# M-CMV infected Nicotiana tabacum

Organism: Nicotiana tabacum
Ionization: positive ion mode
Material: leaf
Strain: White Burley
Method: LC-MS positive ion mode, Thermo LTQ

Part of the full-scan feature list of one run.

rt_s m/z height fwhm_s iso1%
193 432.1 1.0e5 2 23
193 234.1 8.7e6 2 10
193 217.2 1.4e6 2 12
193 704.3 3.9e5 2 40
193 239.1 3.6e5 2 12
193 455.2 3.6e5 2 24
193 255.1 9.6e4 2 -
194 278.4 1.3e5 2 -
195 188.2 5.3e5 2 14
195 210.1 1.1e5 2 16
195 205.1 1.0e5 2 -
195 95.6 1.1e5 7 -
196 266.1 5.5e5 2 11
196 271.2 1.0e5 2 21
196 172.2 1.6e5 3 16
197 520.4 2.0e5 2 30
198 236.2 1.8e5 2 16
200 374.2 5.3e5 2 19
200 312.3 2.0e5 2 24
200 379.2 1.5e5 2 21
200 321.1 1.9e5 2 20
201 688.3 1.1e5 2 36
201 704.2 2.7e5 2 42
203 473.5 1.6e6 2 34
203 564.5 1.5e5 2 31
203 321.2 1.0e5 2 26
205 96.1 3.7e5 15 -
206 718.2 1.0e5 4 46
207 151.1 9.7e5 2 15
208 192.1 2.5e5 2 12
208 379.3 1.2e5 2 24
208 197.1 1.4e5 2 -
211 390.4 3.9e5 2 29
212 389.4 5.9e5 2 -
212 95.8 1.8e5 5 -
212 218.3 5.3e5 2 13
213 475.5 3.2e5 2 34
213 280.2 1.1e5 3 -
213 335.4 8.6e4 2 24
214 485.4 1.3e5 2 20
215 377.8 1.7e5 3 -
216 199.0 5.7e6 2 15
216 182.2 2.0e6 2 15
216 204.1 1.0e6 2 18
216 383.0 6.5e5 2 -
216 377.5 3.1e5 3 -
216 383.9 3.0e5 1 -
216 378.6 2.3e5 2 -
216 385.0 1.3e5 2 20
216 379.2 1.1e5 3 -
216 361.0 1.0e5 1 -
216 278.5 9.5e4 3 -
216 198.0 1.9e7 2 -
216 181.2 6.2e6 2 -
216 203.1 3.8e6 2 -
216 180.2 1.6e6 2 -
216 136.1 1.5e5 4 17
216 446.1 9.2e4 3 -
216 219.2 8.6e4 2 -
216 135.1 4.7e5 3 -
216 179.2 2.8e5 2 -
216 202.0 2.5e5 2 -
216 151.1 1.9e5 4 -
217 262.4 2.3e5 2 22
218 302.3 8.7e4 2 -
218 700.2 9.9e4 3 39
220 322.3 9.9e4 2 20
221 485.4 1.1e5 2 30
221 823.3 8.9e4 2 34
222 379.4 8.6e4 2 -
225 393.3 1.3e5 2 21
225 95.5 1.0e5 8 -
225 522.5 2.2e5 2 -
225 371.1 1.8e5 2 29
225 523.4 1.8e5 2 40
226 280.2 4.5e5 2 17
226 285.2 2.2e5 2 17
227 839.3 1.0e5 2 42
230 150.1 7.3e5 2 -
230 151.1 2.1e5 2 -
232 96.0 3.3e5 10 -
232 254.1 1.1e5 2 19
234 457.1 4.4e5 2 28
234 479.4 2.2e5 2 31
234 474.0 1.8e5 2 22
235 395.4 9.0e4 2 28
235 194.1 1.8e5 2 -
237 95.8 2.0e5 10 -
238 206.1 1.1e6 2 9
238 211.1 3.3e5 2 12
238 189.0 1.3e5 2 -
239 196.0 1.1e5 4 -
240 301.3 1.8e5 2 -
240 324.3 1.7e5 2 -
240 300.4 1.2e5 2 -
240 302.3 9.7e4 2 -
240 319.1 8.9e4 2 -
240 325.3 8.6e4 2 -
241 190.1 6.2e5 3 12
241 172.2 5.4e5 3 -
241 221.9 4.4e5 3 13
241 227.1 3.4e5 3 14
241 195.0 2.3e5 3 -
241 204.1 1.8e5 3 -
241 173.1 3.2e5 3 13
243 459.2 1.7e5 2 25
243 481.5 1.1e5 2 30
244 823.3 5.3e5 2 42
244 845.5 2.0e5 2 38
247 821.2 4.3e5 2 42
247 244.1 1.7e5 2 13
247 843.5 1.3e5 2 48
249 385.5 9.2e4 2 29
250 278.3 7.1e6 2 23
250 591.1 1.2e5 1 -
251 95.6 1.5e5 9 -
251 294.1 1.2e5 2 20
251 348.2 1.4e5 2 19
251 483.1 8.6e4 3 29
253 342.2 2.0e5 2 19
253 212.0 1.3e6 2 24
253 195.2 2.1e5 2 -
257 450.3 8.5e5 2 25
257 455.4 5.6e5 2 25
257 246.3 3.2e5 2 19
259 582.7 1.2e5 2 44
259 290.4 1.1e5 2 21
259 318.1 1.5e5 2 16
260 359.4 1.5e5 2 27
262 548.7 1.2e5 2 48
262 372.2 9.6e4 2 24
263 220.2 9.7e4 2 23
265 96.7 1.5e6 140 -
265 582.6 1.0e5 2 48
265 96.0 3.8e5 11 -
267 829.5 1.4e5 3 39
267 807.4 5.1e5 2 44
267 95.6 1.3e5 5 -
269 530.6 1.0e5 2 41
270 496.6 8.5e4 2 36
272 403.4 1.1e5 2 34
273 95.6 1.6e5 4 -
273 374.2 9.7e4 2 21
274 453.4 9.1e4 2 41
275 470.3 2.0e6 2 25
275 475.4 6.7e5 2 29
275 394.3 3.1e5 2 31
275 399.3 1.3e5 2 27
277 805.4 3.1e5 2 62
277 827.5 1.1e5 2 57
277 210.2 3.2e5 2 14
277 232.2 1.1e5 3 19
277 226.1 9.5e6 2 25
277 209.2 1.2e6 2 -
277 208.2 7.2e5 2 -
277 231.2 3.7e5 2 -
277 224.5 9.5e4 2 -
277 207.3 8.4e4 2 -
278 490.2 7.3e5 1 30
278 495.3 1.4e5 2 29
279 390.2 1.2e5 2 -
279 389.1 8.7e4 2 -
280 502.1 1.4e5 1 34
280 507.5 8.9e4 2 41
280 332.1 1.9e5 2 28
280 315.2 1.5e5 2 -
280 331.1 3.4e5 3 -
280 314.2 3.3e5 2 -
280 336.4 1.3e5 2 -
280 268.3 1.0e5 2 -
284 436.2 9.7e4 4 25
285 507.5 2.3e5 2 28
285 502.1 1.7e5 2 32
285 804.8 1.1e5 3 -
286 805.4 7.5e5 2 53
286 827.6 1.8e5 2 47
287 274.4 2.2e6 2 19
287 318.5 5.8e5 2 23
287 362.5 1.2e5 2 28
288 416.2 4.5e5 2 27
288 421.4 2.7e5 2 -
288 422.3 1.3e5 2 27
290 346.2 5.2e6 2 17
290 351.3 1.0e6 2 20
290 679.1 9.3e5 2 39
290 230.3 4.3e5 2 15
290 213.1 2.3e5 2 -
290 293.2 2.2e5 2 19
290 311.2 2.1e5 2 16
290 678.3 1.5e5 3 -
290 701.3 1.4e5 3 26
290 227.2 1.2e5 2 -
290 158.2 1.2e5 2 -
291 96.2 5.7e5 4 -
291 244.2 5.2e5 2 22
291 266.3 1.1e5 2 18
291 186.3 1.0e6 1 14
291 288.4 4.2e5 2 24
292 502.3 8.8e4 2 -
293 450.3 2.1e5 3 23
293 455.4 1.0e5 3 -
293 228.2 2.3e5 2 16
293 282.3 1.1e5 2 25
294 304.4 4.8e5 2 24
295 288.4 1.1e6 2 18
295 287.3 1.7e5 2 -
295 345.4 1.3e5 2 -
296 393.4 8.9e4 3 31
297 291.3 1.3e5 2 15
297 348.3 2.1e6 2 19
297 353.4 6.8e5 2 21
297 404.1 6.2e5 2 22
297 409.3 1.5e5 2 23
297 213.1 1.4e5 2 -
298 225.3 1.9e5 2 24
298 371.3 1.1e5 2 -
298 346.5 1.7e5 2 -
298 302.5 4.7e5 2 26
299 309.2 1.2e5 2 -
300 996.3 3.0e5 2 13
301 995.8 1.4e5 3 78
301 525.5 1.3e5 2 36
301 332.5 9.9e4 2 -
301 316.5 6.4e5 1 24
302 287.4 1.4e5 3 -
302 345.4 1.2e5 3 -
302 407.4 1.9e5 3 -
303 284.5 2.4e6 1 21
303 311.2 1.6e5 2 -
303 330.4 3.4e5 2 19
303 991.0 2.9e5 2 27
303 812.7 9.6e4 1 38
303 374.5 9.5e4 2 -
303 478.3 8.9e4 2 28
304 991.6 1.1e5 3 28
304 402.2 1.0e5 2 -
304 328.3 6.7e5 2 19
304 333.4 3.1e5 2 23
305 275.3 1.2e5 2 16
305 631.5 9.4e4 2 38
305 551.5 8.9e4 2 36
305 957.8 8.7e4 2 58
306 344.3 1.2e6 2 23
306 349.4 4.7e5 2 23
306 470.6 1.1e5 2 35
306 327.4 1.0e5 4 -
307 715.6 1.7e5 3 41
307 358.6 1.3e5 2 -
307 332.1 3.9e5 2 -
307 287.3 2.1e5 2 29
307 337.3 1.9e5 2 -
307 305.3 1.4e5 3 -
308 851.1 2.1e5 1 49
308 472.5 1.4e5 2 27
308 440.6 9.8e4 1 -
308 432.2 2.4e6 2 24
308 437.4 4.7e5 2 31
308 845.8 1.2e5 3 -
308 248.2 9.7e4 1 -
309 330.3 3.3e5 2 24
309 303.3 1.7e5 2 -
309 343.4 1.6e5 2 -
309 652.2 1.2e5 2 50
309 657.5 1.2e5 2 34
309 335.4 1.2e5 2 24
310 645.5 6.0e5 2 38
310 640.2 4.8e5 2 31
311 328.2 8.5e5 2 17
311 333.3 3.7e5 2 24
311 677.8 1.1e5 2 46
311 553.5 1.3e5 3 31
311 305.3 1.2e5 2 -
311 514.7 8.6e4 2 52
311 468.6 1.4e5 2 43
312 687.5 2.3e5 2 32
312 86.9 2.1e5 58 -
312 591.6 1.1e5 2 55
312 244.2 1.0e5 2 -
312 249.2 1.0e5 2 20
313 287.3 1.7e5 2 29
314 659.5 9.6e5 2 33
314 654.2 9.0e5 2 31
314 324.5 8.7e6 2 20
314 323.6 1.7e6 2 -
314 346.4 1.2e6 2 24
314 647.4 8.7e5 1 -
314 646.4 3.7e5 2 -
314 669.5 3.6e5 2 45
314 377.2 1.6e5 2 -
314 322.6 1.6e5 2 -
314 668.5 1.4e5 2 -
314 378.3 8.6e4 2 -
315 330.3 1.9e5 2 -
315 296.2 1.3e5 2 -
315 335.4 1.2e5 2 28
315 315.3 9.6e4 2 -
315 310.1 1.3e5 2 -
315 293.3 1.2e5 2 -
315 235.3 9.4e4 2 26
315 729.6 8.5e4 2 38
316 340.3 5.5e5 2 23
316 701.6 3.1e5 2 35
316 345.4 2.8e5 3 -
316 696.3 1.2e5 2 65
316 671.7 1.2e5 2 40
317 338.5 7.7e5 4 31
317 249.3 8.4e4 2 22
318 360.4 4.7e5 2 23
318 365.4 1.8e5 2 29
318 675.5 1.4e5 3 57
318 359.7 1.0e5 4 -
318 697.0 9.4e4 4 -
319 277.3 8.7e5 2 -
319 255.4 4.4e5 2 -
319 317.3 3.0e5 2 18
319 312.0 2.6e5 2 -
319 220.2 2.0e5 1 18
319 287.4 8.6e4 4 -
319 279.1 4.2e6 3 18
319 579.0 7.2e5 2 -
319 301.3 6.5e5 3 19
319 573.3 1.6e5 2 -
319 296.2 1.2e5 2 -
320 293.3 7.9e5 2 26
320 509.5 5.0e5 2 30
320 504.3 4.2e5 2 29
320 315.3 1.4e5 2 28
320 578.5 1.2e5 3 -
320 288.2 1.0e5 3 -
320 271.3 1.1e5 2 -
320 205.1 1.0e5 3 -
321 334.3 1.3e5 3 -
321 399.3 9.5e4 1 23
323 404.2 2.8e5 2 26
323 409.5 1.9e5 2 24
323 319.4 9.4e4 2 -
323 393.5 8.9e4 2 31
323 699.6 1.2e6 2 38
323 694.2 7.1e5 2 32
324 295.2 4.8e5 2 -
324 965.9 2.1e5 7 57
324 317.4 1.1e5 2 -
324 717.6 2.9e5 2 37
325 289.3 2.5e6 2 28
325 329.4 1.4e6 1 22
325 636.2 3.2e5 1 31
325 559.6 2.3e5 1 44
325 303.4 1.4e5 2 -
325 634.5 1.2e5 2 -
325 960.4 9.8e4 6 46
325 577.4 8.7e4 1 -
325 271.3 8.0e5 2 24
325 306.3 2.8e5 2 32
325 323.5 1.5e5 1 -
325 632.5 1.0e5 4 58
325 324.2 5.9e5 2 23
325 845.8 1.7e5 2 45
325 693.8 1.1e5 1 -
325 696.4 8.8e4 2 -
326 304.2 8.0e5 2 20
326 518.5 1.3e5 2 38
326 309.4 1.0e5 2 29
327 932.4 4.6e5 6 58
327 801.8 1.6e5 2 67
327 907.7 3.4e5 2 44
327 860.7 1.0e5 3 60
327 937.8 1.3e6 4 53
327 297.2 8.7e5 2 -
327 298.3 3.4e5 2 -
327 314.1 2.8e5 2 -
327 319.4 2.5e5 2 32
327 316.2 2.2e5 3 -
327 321.4 1.3e5 3 -
327 615.3 1.1e5 2 -
327 931.8 1.1e5 4 -
327 315.4 1.0e5 2 -
328 701.7 1.2e5 2 36
328 518.6 9.4e4 2 -
328 717.6 2.2e5 2 39
328 719.7 8.4e4 2 42
329 537.5 7.0e5 2 30
329 532.2 6.3e5 2 21
329 289.3 2.4e6 2 21
329 635.3 9.5e5 2 37
329 329.4 8.8e5 2 20
329 271.3 8.7e5 2 21
329 306.1 7.9e5 2 20
329 559.6 1.7e5 2 33
329 634.6 1.6e5 2 -
329 577.5 1.1e5 2 20
329 303.3 8.7e4 2 -
329 305.4 1.3e5 2 -
330 794.4 4.2e5 4 49
330 829.8 4.1e5 2 49
330 799.8 9.2e5 3 47
330 520.5 3.1e5 1 37
330 542.6 1.2e5 1 30
331 745.7 9.0e5 2 41
331 740.7 1.2e5 3 65
331 654.2 4.7e5 2 38
